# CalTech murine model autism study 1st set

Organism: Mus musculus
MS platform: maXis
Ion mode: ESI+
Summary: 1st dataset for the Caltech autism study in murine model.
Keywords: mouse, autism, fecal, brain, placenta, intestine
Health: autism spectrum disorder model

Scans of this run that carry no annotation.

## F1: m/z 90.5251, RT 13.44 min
* 88.0029,7.9
* 87.0028,100.0
* 82.9952,8.1
* 79.0177,4.5
* 78.9976,6.8
* 77.9981,38.2

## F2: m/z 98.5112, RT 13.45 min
* 97.0079,15.5
* 96.9944,13.3
* 96.0449,11.1
* 96.0063,66.4
* 89.0033,15.5
* 88.0063,21.7
* 87.0029,100.0
* 82.9965,27.4
* 79.0010,15.0
* 77.9987,58.0

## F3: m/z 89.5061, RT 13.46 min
* 87.0030,100.0
* 86.0243,2.5
* 86.0049,11.7
* 82.9954,11.2
* 77.9987,28.8
* 77.9103,3.2
* 77.0007,12.0

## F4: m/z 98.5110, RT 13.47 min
* 97.0059,17.9
* 96.0090,59.2
* 90.0053,9.6
* 89.0169,9.1
* 88.9982,7.4
* 87.0033,100.0
* 86.0079,17.9
* 80.0077,9.6
* 79.0154,9.1
* 77.9968,62.0

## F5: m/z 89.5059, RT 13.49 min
* 88.0038,4.3
* 87.0029,100.0
* 86.0061,9.0
* 82.9966,10.2
* 77.9979,22.1
* 77.0005,2.5

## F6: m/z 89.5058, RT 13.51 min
* 88.0040,2.3
* 87.0032,100.0
* 86.0058,7.6
* 82.9967,9.1
* 77.9979,26.7
* 77.0003,4.0

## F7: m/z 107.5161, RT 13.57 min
* 105.0286,19.6
* 95.0214,11.3
* 95.0049,10.2
* 90.0066,14.0
* 87.0031,20.0
* 86.0052,100.0
* 84.0160,22.3
* 83.0469,10.9
* 81.9994,10.9
* 76.9977,12.1

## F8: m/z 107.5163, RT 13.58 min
* 100.9896,40.3
* 95.0143,45.5
* 93.0537,33.8
* 93.0189,61.0
* 88.0219,50.6
* 87.9137,41.6
* 87.0015,53.2
* 86.0063,100.0
* 76.9999,77.9
* 75.0073,44.2

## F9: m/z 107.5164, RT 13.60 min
* 90.9461,13.5
* 89.9618,15.0
* 87.0029,31.1
* 86.0056,100.0
* 84.0135,30.1
* 77.9982,11.4
* 77.0019,83.4

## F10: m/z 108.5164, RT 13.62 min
* 99.9471,7.8
* 99.0244,2.8
* 97.9530,4.7
* 96.0097,26.4
* 88.0043,5.2
* 87.0030,100.0
* 86.0056,14.6
* 82.9975,6.0
* 77.9974,39.2
* 76.9998,12.9

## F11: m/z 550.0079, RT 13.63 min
* 538.5045,7.5
* 528.0120,8.1
* 527.4930,15.6
* 526.9937,100.0
* 526.4932,9.0
* 525.9966,15.6
* 461.8484,7.4
* 250.9175,6.8
* 133.9703,9.7
* 115.9582,25.5

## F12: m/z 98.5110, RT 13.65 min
* 97.0086,8.3
* 96.0071,31.7
* 90.0088,5.4
* 89.0005,4.4
* 88.0029,12.1
* 87.0035,100.0
* 86.0043,12.1
* 78.9975,5.2
* 77.9969,22.4
* 77.0031,6.2

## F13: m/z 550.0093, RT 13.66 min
* 543.9595,5.6
* 539.0027,5.2
* 538.5055,9.5
* 527.4833,21.6
* 526.9916,100.0
* 517.9863,7.4
* 516.7786,5.8
* 502.8780,5.0
* 133.9662,8.2
* 115.9580,27.3

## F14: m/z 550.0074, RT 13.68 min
* 527.9962,10.2
* 527.4947,17.9
* 526.9930,100.0
* 526.4933,5.2
* 525.9980,10.5
* 517.9933,7.7
* 433.9575,4.9
* 133.9669,8.4
* 115.9594,26.9
* 113.9635,4.6

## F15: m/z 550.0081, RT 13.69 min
* 539.4985,6.2
* 538.4965,6.6
* 527.9954,8.7
* 527.4954,23.7
* 526.9913,100.0
* 519.5055,6.3
* 504.3233,6.0
* 229.9199,8.0
* 133.9707,7.5
* 115.9565,18.6

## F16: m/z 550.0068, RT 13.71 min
* 539.5079,6.3
* 538.4995,5.6
* 527.9843,13.1
* 527.4917,20.3
* 526.9932,100.0
* 526.5060,11.6
* 518.4884,5.9
* 133.9674,11.4
* 115.9582,27.6
* 95.0114,6.9

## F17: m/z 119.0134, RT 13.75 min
* 119.0106,62.1
* 116.0062,30.2
* 113.9654,28.4
* 113.9393,23.3
* 112.9797,71.6
* 111.9705,25.9
* 108.0147,100.0
* 107.0176,28.4
* 105.0140,25.9
* 99.0051,73.3

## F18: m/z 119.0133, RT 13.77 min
* 114.0178,15.4
* 113.9774,14.4
* 113.9614,21.2
* 112.9779,22.1
* 108.0137,100.0
* 107.9520,14.9
* 99.0149,39.9
* 98.9992,16.8
* 96.0049,14.4
* 90.9044,25.0

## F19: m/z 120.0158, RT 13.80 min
* 117.0091,10.3
* 114.9792,4.5
* 113.9616,50.0
* 111.9668,24.5
* 109.0127,4.9
* 108.0137,100.0
* 99.0075,22.5
* 97.9483,4.2
* 96.0115,8.0
* 89.9604,8.3

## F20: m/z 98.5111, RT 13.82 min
* 97.0062,5.3
* 96.0084,32.4
* 95.0120,3.1
* 90.9470,6.3
* 87.0033,100.0
* 86.0057,2.2
* 82.9953,22.3
* 79.9934,2.6
* 78.9983,2.3
* 77.9981,39.7

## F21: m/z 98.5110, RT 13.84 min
* 97.0076,9.3
* 96.0075,19.4
* 90.9439,6.7
* 88.0030,4.9
* 87.0032,100.0
* 86.0049,7.2
* 82.9968,20.1
* 78.9975,6.5
* 77.9981,37.5
* 76.9991,5.4

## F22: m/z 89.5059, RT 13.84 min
* 87.0032,100.0
* 86.0053,10.6
* 82.9951,4.9
* 77.9979,29.6
* 76.9999,4.6

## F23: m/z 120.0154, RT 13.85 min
* 117.0131,11.3
* 113.9787,10.4
* 113.9630,16.1
* 112.9778,22.8
* 111.9654,14.7
* 109.0073,18.7
* 108.0143,100.0
* 99.0132,12.8
* 97.9485,9.3
* 96.9038,6.9

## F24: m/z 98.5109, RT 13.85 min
* 97.0074,2.5
* 96.9968,2.1
* 96.0086,33.0
* 88.0034,7.7
* 87.0030,100.0
* 86.0063,11.2
* 82.9962,8.0
* 77.9976,29.1
* 76.9969,4.7

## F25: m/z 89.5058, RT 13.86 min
* 87.0032,100.0
* 86.0048,6.5
* 82.9955,6.2
* 77.9980,29.0
* 77.0008,3.6

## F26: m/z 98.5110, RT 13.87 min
* 97.0084,7.0
* 96.0082,36.8
* 95.0102,2.0
* 91.1242,2.2
* 90.9473,9.8
* 87.0035,100.0
* 86.0051,11.0
* 82.9948,5.7
* 77.9988,18.5
* 76.9984,3.4

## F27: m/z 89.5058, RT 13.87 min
* 87.0032,100.0
* 86.0053,10.1
* 82.9958,7.4
* 77.9982,33.4

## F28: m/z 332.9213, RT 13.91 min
* 310.9134,23.8
* 309.9030,100.0
* 308.8967,27.1
* 307.9170,41.0
* 281.9097,31.6
* 263.9012,31.6
* 222.8934,37.3
* 200.8765,23.4
* 190.8718,28.3
* 180.8864,24.6

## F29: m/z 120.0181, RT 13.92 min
* 113.9618,21.1
* 111.9668,13.4
* 108.0392,10.1
* 108.0143,100.0
* 107.9806,6.1
* 104.0828,8.3
* 98.9997,8.7
* 97.9505,12.8
* 87.0050,6.1
* 78.9369,6.5

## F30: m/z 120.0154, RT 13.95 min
* 120.0178,13.1
* 117.0126,11.3
* 113.9640,25.4
* 112.9782,13.3
* 111.9672,23.9
* 110.0297,11.7
* 109.0124,11.3
* 108.0147,100.0
* 99.0096,17.8
* 77.9980,8.8

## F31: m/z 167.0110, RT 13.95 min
* 163.9615,13.5
* 152.9725,13.9
* 151.0935,17.5
* 143.9957,58.3
* 139.9600,13.9
* 126.9697,20.2
* 125.9821,100.0
* 125.0057,15.7
* 102.9596,17.5
* 84.9585,88.8

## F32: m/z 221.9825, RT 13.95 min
* 182.9808,67.8
* 180.9883,21.2
* 178.9954,14.5
* 174.9907,16.5
* 159.9679,67.4
* 149.9961,25.1
* 141.9572,100.0
* 139.9642,13.3
* 97.9688,12.9
* 95.9701,11.8

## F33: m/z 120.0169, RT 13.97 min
* 114.9776,13.1
* 113.9611,22.9
* 112.9795,13.1
* 111.9661,35.2
* 109.0133,19.5
* 108.0136,100.0
* 107.9952,17.1
* 107.9222,9.5
* 99.0090,23.8
* 97.9508,15.2

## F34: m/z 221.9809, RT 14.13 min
* 193.0298,15.1
* 182.9769,22.9
* 176.0202,20.8
* 175.9821,32.6
* 166.9764,13.9
* 159.9682,32.3
* 141.9586,100.0
* 140.9631,13.5
* 114.9657,12.2
* 97.9671,20.4

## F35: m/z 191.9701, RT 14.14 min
* 191.9709,100.0
* 173.9792,22.2
* 173.9605,39.4
* 169.9894,28.7
* 168.9455,20.4
* 162.9674,20.4
* 150.9662,53.7
* 150.9334,23.6
* 132.9546,90.3
* 118.9587,29.2

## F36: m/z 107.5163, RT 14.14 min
* 104.0204,93.8
* 95.0092,93.8
* 90.9955,53.1
* 86.0059,100.0
* 76.9986,87.5

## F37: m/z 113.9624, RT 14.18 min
* 113.9624,100.0
* 111.9673,0.9
* 108.9562,1.5
* 100.9420,7.6
* 90.9473,15.9
* 90.0007,1.8
* 80.9839,2.0
* 80.0747,1.4

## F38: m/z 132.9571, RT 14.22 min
* 132.9571,100.0
* 125.9812,6.1
* 121.0315,12.9
* 118.9070,9.1
* 114.0118,12.1
* 113.9628,14.0
* 90.9527,13.6
* 90.9008,7.6
* 86.0909,10.6

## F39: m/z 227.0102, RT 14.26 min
* 186.0078,34.8
* 185.9827,49.0
* 158.0112,70.1
* 157.9914,29.9
* 140.0001,100.0
* 125.9847,25.0
* 117.9802,29.9
* 116.9838,36.3
* 113.9608,27.9
* 98.9726,61.3

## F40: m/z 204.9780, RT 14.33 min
* 190.0456,16.5
* 181.0273,22.4
* 181.0031,15.6
* 176.9819,100.0
* 175.9731,16.5
* 165.0107,25.3
* 159.9743,19.8
* 158.9692,99.6
* 132.9565,24.9
* 131.9575,22.4

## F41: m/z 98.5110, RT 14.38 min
* 96.0084,20.6
* 88.0083,32.5
* 87.0027,100.0
* 81.9568,15.1

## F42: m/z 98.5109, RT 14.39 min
* 96.0069,100.0
* 88.9514,60.0
* 88.0013,52.0
* 87.0024,28.0
* 86.0036,58.0
* 78.0007,62.0

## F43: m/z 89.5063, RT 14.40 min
* 87.0022,100.0
* 86.0031,3.8
* 82.9976,7.0
* 78.9979,5.1
* 77.9957,8.3

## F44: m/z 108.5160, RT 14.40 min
* 105.0167,25.2
* 98.0120,22.5
* 87.0035,100.0
* 78.0469,22.5
* 77.9935,66.7
* 77.0004,28.8

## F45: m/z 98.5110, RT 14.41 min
* 96.0079,100.0
* 90.9441,35.9
* 88.0044,70.3
* 87.0022,37.5
* 86.9840,56.2
* 86.0055,39.1

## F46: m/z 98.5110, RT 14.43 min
* 95.0263,28.8
* 95.0126,28.8
* 90.9485,17.8
* 88.0057,17.8
* 87.0039,100.0
* 84.9484,17.0
* 82.9965,32.2
* 78.9970,31.4
* 77.9972,22.0
* 74.9493,9.3

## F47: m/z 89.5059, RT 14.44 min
* 87.5067,10.0
* 87.0027,100.0
* 86.5044,11.2
* 86.0042,5.1
* 77.9990,15.1

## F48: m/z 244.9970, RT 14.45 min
* 221.9825,52.8
* 204.9784,100.0
* 203.9780,30.4
* 176.9861,20.6
* 175.9730,22.9
* 174.9873,17.8
* 158.9717,47.7
* 140.9871,18.2
* 139.9985,23.4
* 132.9545,18.7

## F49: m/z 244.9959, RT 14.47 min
* 221.9803,80.1
* 204.9772,100.0
* 203.9754,33.9
* 176.9854,36.5
* 175.9773,32.3
* 158.9725,27.4
* 156.9754,30.6
* 142.9546,22.5
* 132.9589,23.1
* 131.9493,27.0

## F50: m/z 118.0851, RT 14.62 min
* 118.0835,100.0
* 98.9733,13.2

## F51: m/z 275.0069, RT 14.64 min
* 233.9813,55.9
* 214.9780,22.5
* 209.9781,26.7
* 192.9763,24.6
* 191.9715,100.0
* 173.9826,28.0
* 173.9562,47.0
* 150.9660,22.0
* 142.9513,24.2
* 132.9549,91.9

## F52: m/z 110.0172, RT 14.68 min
* 105.0186,91.4
* 99.9473,51.4
* 99.0152,100.0
* 95.0125,71.4
* 87.0045,71.4
* 86.0067,97.1
* 82.9977,94.3

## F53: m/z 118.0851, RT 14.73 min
* 118.0839,100.0
* 104.0139,10.3
* 98.9753,12.9

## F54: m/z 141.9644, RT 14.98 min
* 140.0697,17.2
* 134.9955,22.5
* 132.9612,19.4
* 123.9701,11.3
* 119.0143,10.9
* 116.9831,22.9
* 116.9729,23.2
* 98.9750,100.0
* 95.0881,13.0
* 84.9590,10.2

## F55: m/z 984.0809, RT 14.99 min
* 923.0137,14.9
* 922.0089,100.0
* 790.9835,6.4
* 789.9912,22.9
* 677.9741,16.7
* 658.9779,2.9
* 657.9627,3.4
* 565.9666,5.2
* 472.2536,3.1
* 453.9478,5.0

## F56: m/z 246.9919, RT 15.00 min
* 204.9779,36.6
* 203.9701,36.2
* 189.0042,29.0
* 175.9727,50.0
* 150.9662,25.9
* 142.9569,22.3
* 139.9999,23.7
* 132.9608,36.6
* 116.9845,28.6
* 98.9743,100.0

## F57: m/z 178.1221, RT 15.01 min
* 178.1195,28.8
* 175.9786,5.3
* 165.0067,5.3
* 153.0094,5.3
* 132.1018,5.7
* 131.9975,5.5
* 119.0467,5.5
* 116.9844,24.6
* 98.9731,100.0
* 95.9753,4.9

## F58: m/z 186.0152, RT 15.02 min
* 181.0264,50.4
* 163.0160,64.9
* 145.9572,14.9
* 145.0095,15.7
* 135.9784,16.9
* 131.0011,26.0
* 125.0285,14.1
* 113.9678,24.4
* 98.9729,100.0
* 84.9580,48.3
